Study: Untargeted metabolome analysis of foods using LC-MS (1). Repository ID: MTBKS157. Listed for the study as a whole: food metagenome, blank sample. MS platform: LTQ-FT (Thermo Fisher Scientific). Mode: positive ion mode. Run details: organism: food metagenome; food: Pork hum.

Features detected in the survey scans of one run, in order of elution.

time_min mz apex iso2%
86.93 1087.676 5.1e4 21
86.93 750.205 1.6e4 -
86.99 467.420 7.5e4 -
86.99 657.398 5.2e4 -
86.99 962.238 2.1e4 -
86.99 582.297 1.7e4 -
87.05 566.321 2.6e4 -
87.05 1065.609 2.3e4 -
87.05 964.826 2.1e4 -
87.05 612.643 1.9e4 -
87.05 1051.584 1.5e4 -
87.05 309.187 1.4e4 -
87.12 622.316 1.5e4 -
87.12 544.266 1.3e4 -
87.19 649.396 2.1e4 -
87.19 675.745 1.7e4 -
87.26 462.297 3.2e4 -
87.26 968.535 2.5e4 -
87.26 614.737 2.3e4 -
87.26 351.253 2.2e4 -
87.39 1120.612 1.9e4 -
87.39 637.488 1.8e4 -
87.39 353.268 1.7e4 -
87.45 750.196 2.4e4 -
87.45 561.196 1.8e4 -
87.51 853.690 9.0e4 -
87.51 575.466 8.2e4 -
87.51 454.328 6.0e4 -
87.51 927.655 5.5e4 -
87.51 647.396 3.9e4 -
87.51 397.292 3.8e4 -
87.51 555.439 3.0e4 -
87.51 598.483 2.9e4 -
87.51 539.445 2.5e4 -
87.51 959.676 1.8e4 -
87.51 475.378 1.7e4 -
87.51 624.393 1.7e4 -
87.51 472.321 1.6e4 -
87.51 815.569 1.6e4 -
87.51 610.366 1.3e4 -
87.51 610.568 1.3e4 -
87.58 631.426 3.2e4 -
87.58 295.226 3.2e4 -
87.58 408.277 1.5e4 -
87.58 345.281 1.3e4 -
87.64 925.520 3.0e4 -
87.70 375.310 9.6e4 -
87.70 488.369 4.0e4 -
87.70 357.299 3.6e4 -
87.70 716.530 3.2e4 -
87.70 721.485 3.2e4 -
87.70 392.334 3.2e4 -
87.70 613.483 2.5e4 -
87.95 335.257 4.8e4 -
87.95 442.388 4.5e4 -
87.95 723.499 2.2e4 -
88.07 969.539 9.5e4 -
88.36 850.586 4.0e4 -
88.36 593.368 2.0e4 -
88.36 816.568 1.6e4 -
88.42 1009.624 1.3e5 21
88.42 388.305 6.4e4 -
88.42 484.338 5.0e4 -
88.42 267.172 3.7e4 -
88.42 560.316 2.0e4 -
88.42 1127.633 1.8e4 -
88.42 561.191 1.7e4 -
88.42 332.279 1.5e4 -
88.49 371.278 8.3e4 -
88.49 353.268 7.4e4 -
88.49 835.680 4.3e4 -
88.49 631.491 4.1e4 -
88.49 393.261 3.0e4 -
88.49 614.736 2.3e4 -
88.49 1120.605 2.1e4 -
88.49 402.320 1.9e4 -
88.49 468.405 1.5e4 -
88.56 598.316 4.4e4 -
88.56 519.209 3.1e4 -
88.56 812.551 2.2e4 -
88.63 542.321 7.0e4 -
88.63 1059.642 5.1e4 -
88.63 962.237 2.9e4 -
88.63 517.716 2.8e4 -
88.63 675.748 2.3e4 -
88.63 462.298 1.6e4 -
88.69 271.226 3.3e4 -
88.69 562.070 2.8e4 -
88.69 967.412 2.2e4 -
88.69 518.460 1.7e4 -
88.69 936.563 1.5e4 -
88.76 832.627 4.6e4 -
88.76 816.565 1.6e4 -
88.82 559.294 1.3e4 -
88.87 570.354 5.0e4 -
88.93 520.254 2.5e4 -
88.93 1066.625 2.3e4 -
88.93 283.263 1.4e4 -
88.98 833.633 2.5e4 -
88.98 677.017 2.0e4 -
